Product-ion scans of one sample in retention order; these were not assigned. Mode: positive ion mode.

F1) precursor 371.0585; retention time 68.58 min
329.0311:100 353.0713:22 195.0276:20 295.0252:12 310.9644:7 355.2135:6 259.2140:5 268.9270:4

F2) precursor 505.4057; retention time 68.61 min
487.5892:100 488.5107:53 469.5656:20 455.4612:17 456.3717:13 305.2120:12 449.4029:7 473.9347:6 151.1686:6 295.3593:6 253.0791:4 489.2632:4 235.1967:4 450.3633:4 475.9070:4 391.3952:4 421.3214:4 282.0723:3 387.4294:3 189.2108:3 197.1896:3

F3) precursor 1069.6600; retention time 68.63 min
957.5359:100 901.4721:62 845.4092:33 956.5314:30 900.4672:29 1013.5977:26 844.4073:22 1012.5985:5 843.4048:5 789.3463:5 899.4675:4 788.3423:3 958.5276:3 955.5334:3

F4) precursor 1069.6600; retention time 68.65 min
1013.6924:100 1012.8939:30 957.6420:19 956.6646:7 1014.7194:4 1011.7100:3

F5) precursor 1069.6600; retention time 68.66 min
1013.6394:100 1012.8190:24 957.5894:19 956.6349:7 1014.6134:5 1011.8203:4

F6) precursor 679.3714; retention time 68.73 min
661.6295:100 479.5317:62 662.5995:43 623.3239:29 643.7416:8 365.1897:8 619.4882:7 451.5064:5 562.5870:5 651.5651:4 415.3432:4 605.4761:4 563.4814:4 395.4682:4 621.6021:3 634.7843:3 311.3788:3 633.4517:3 567.0509:3 396.3786:3 465.4481:3

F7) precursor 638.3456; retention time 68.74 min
582.3293:100 621.4750:29 593.6675:24 581.2390:18 620.8465:13 311.3256:6 565.6607:4 526.2564:4

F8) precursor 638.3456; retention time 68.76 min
582.2797:100 621.2880:32 593.6228:22 581.1378:17 311.3417:6 283.2259:5 583.2127:5 619.6637:4 565.5793:3

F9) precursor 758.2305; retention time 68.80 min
299.0651:100 359.0321:71 149.0465:58 415.0414:52 281.0543:45 355.0736:42 225.0453:32 221.0867:32 341.0217:27 239.0975:27 184.0753:25 167.0573:24 344.9801:18 429.0933:18 285.0130:13 475.0084:7 503.1121:5 400.9889:4 223.0663:4 295.1069:3

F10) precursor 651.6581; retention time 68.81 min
327.3403:100 310.3134:76 309.3293:40 593.6032:29 95.0868:6 646.2517:6 328.1974:6 228.0787:6 316.3940:5 441.9439:5 366.7927:5 398.0517:5 103.9734:5 235.9434:5

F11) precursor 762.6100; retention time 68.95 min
184.0066:100 507.1100:29 283.0157:27 505.0889:27 506.1514:19 281.0090:19 431.1058:16 282.0585:16 283.9875:10 433.1118:9 432.1204:9 504.1647:7 185.0818:5 429.0643:5 285.0864:4 357.1241:4 745.0012:4 503.1010:4 430.1551:4 342.9630:4

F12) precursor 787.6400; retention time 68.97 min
195.0382:100 184.0753:82 116.9692:30 185.0789:8 731.2754:8

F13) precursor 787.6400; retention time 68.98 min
194.9399:100 593.5847:61 184.0031:32 731.2854:31 732.3098:17 185.0758:6 769.7675:6

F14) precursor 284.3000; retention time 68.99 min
267.2264:100 249.2305:51 158.1012:21 266.2792:17 247.2741:10 150.9609:5 268.0300:5 172.2100:4 140.1232:3 222.9775:3 127.1008:3 143.1244:3 225.0533:3

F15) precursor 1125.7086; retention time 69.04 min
1069.8035:100 1068.8734:29 1107.9951:29 1068.2383:27 939.9729:16 643.4724:12 1065.6169:12 825.0865:12 892.7249:11 637.4998:10 523.2638:9 1095.1544:9 743.3665:9 999.8612:8 635.7242:8 920.5995:8 1037.8965:8 453.3520:8 972.9546:7 840.8663:7 858.5564:7 831.6174:7 594.6489:7 586.6984:7 1090.0435:6 638.6201:6 535.2756:6 844.6937:6

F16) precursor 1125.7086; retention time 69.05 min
1069.8136:100 1108.2725:89 1068.7351:48 1067.7338:40 1107.3534:35 1011.5980:34 829.6503:18 1023.2184:17 637.6934:17 1091.0675:16 662.4664:16 881.9535:15 1050.1392:15 636.7983:14 1095.4008:13 724.6976:11 550.4768:11 407.2904:10 1070.4958:10 1088.3055:10 525.1910:9 1066.1370:9 983.9885:9 927.6689:9 1048.4814:8 437.3359:8 773.9017:8 505.3783:8

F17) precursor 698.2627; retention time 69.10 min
225.0452:100 221.0866:96 239.0974:82 149.0465:63 299.0650:61 295.1062:51 281.0543:31 167.0572:29 369.1258:22 355.0739:15 311.2972:12 313.1177:10 312.3008:10 227.0248:4 207.0347:3 359.0329:3

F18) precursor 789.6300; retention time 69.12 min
184.0188:100 185.0298:14 194.9935:4

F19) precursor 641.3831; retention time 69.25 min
623.6986:100 624.6591:85 194.9597:60 622.6417:55 606.6155:36 283.2793:28 339.3307:23 342.3863:21 585.2503:17 605.4476:15 340.2843:15 424.5173:14 269.2527:14 583.5636:12 614.0930:12 329.3705:11 264.3193:10 480.5781:10 452.5195:10 412.4724:8 255.2172:8 578.6731:8 256.2776:7 284.2838:7 632.3751:7 596.6430:7 341.3321:7 477.7829:6

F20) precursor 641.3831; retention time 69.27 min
624.6028:100 623.6282:93 195.0320:57 622.6335:37 606.6906:36 283.3029:35 583.6207:16 585.4233:13 312.3149:12 311.3142:12 264.3050:11 342.3895:11 297.3512:10 270.2314:10 341.3728:10 605.7148:10 339.2698:9 581.4323:9 515.5630:9 354.3998:8 255.2759:8 413.4743:7 451.4733:7 466.5531:7 604.4877:6 284.3011:6 596.6459:6 536.5992:6

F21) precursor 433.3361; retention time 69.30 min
275.1191:100 289.1508:99 415.5007:91 127.1198:52 377.1220:50 85.1215:40 320.9905:31 322.9040:31 293.2136:30 416.3571:29 307.1815:24 148.9705:23 99.1344:21 414.8345:15 279.2205:14 424.8755:13 288.0222:12 375.3887:9 378.1570:8 211.0472:6 390.3176:5 283.3527:5 208.9516:5 223.1985:5 344.2330:4 371.8148:4 123.1502:4 227.1312:4

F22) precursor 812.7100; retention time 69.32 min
794.7578:100 184.0257:28 632.7415:18 795.7371:9 753.6726:7 650.7059:5 627.6832:5 749.6476:4 539.4294:4 637.6052:3 185.0484:3

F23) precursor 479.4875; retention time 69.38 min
425.4164:100 405.4386:18 479.4940:12 387.4342:5 407.4282:3 426.0840:3 389.4181:3

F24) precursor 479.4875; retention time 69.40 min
425.4551:100 405.4675:18 387.4424:5 426.0901:4 407.4570:4 389.4654:3

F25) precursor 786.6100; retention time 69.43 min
184.0125:100 731.3486:13 768.8722:9 645.7428:5 391.3981:4 767.9153:3 184.9075:3 769.8296:3

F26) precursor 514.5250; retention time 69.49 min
497.4662:100 496.4885:87 479.4226:30 451.3525:27 454.4806:25 459.4542:15 498.3007:13 458.3146:13 387.3222:11 287.2980:11 468.4035:10 353.2170:10 423.4906:10 455.4680:9 407.4252:8 253.2816:8 189.1185:8 385.2589:8 437.4219:7 194.1248:7 318.3398:7 331.3211:7 272.1760:7 461.4713:7 388.4341:7 457.4570:7 441.4395:6 250.3039:6

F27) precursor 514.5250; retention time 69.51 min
514.5309:100 496.5216:74 497.5509:61 505.3687:18 454.4738:15 437.4352:13 465.3489:11 455.4054:11 423.5031:10 478.8491:10 470.3170:9 456.4124:9 367.2814:9 498.5747:8 477.9103:7 487.5298:7 137.1682:6 458.3586:6 281.1147:6 442.4283:6 241.1986:6 333.3985:5 451.5086:5 309.2359:5 307.1536:5 238.1533:4 413.3368:4 409.4343:4

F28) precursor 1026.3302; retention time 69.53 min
978.2330:100 971.6466:6 237.0505:6 1010.1072:6 1009.2091:6 756.2311:5 976.6948:3 682.3531:3

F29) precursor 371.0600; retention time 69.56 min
195.0384:100 329.0110:13 116.9694:13 311.0004:10 268.9530:8 371.0588:8 353.0480:4

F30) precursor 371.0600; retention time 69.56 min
328.9971:100 195.0075:23 353.0380:15 310.9886:10 294.9586:10 355.1582:5 259.1970:5 268.8929:3

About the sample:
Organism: Mus musculus
Acquired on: LTQ Orbitrap Velos
Study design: Lipidomics of mouse dendritic cells infected with wild-type West Nile virus (NY strain), compared with mock-inoculated and untreated cells. Cells were sampled over a time course from 0 to 24 hours with two biological replicates per condition.
Preparation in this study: Lipid extraction from about 2x10^5 dendritic cells; LC-MS in positive ion mode on an LTQ Orbitrap Velos.
Sample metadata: time: 12 h; treatment: West Nile virus wild type (WNV-NY); material: dendritic cells; method: lipidomics, positive mode, LTQ Orbitrap Velos
Dataset: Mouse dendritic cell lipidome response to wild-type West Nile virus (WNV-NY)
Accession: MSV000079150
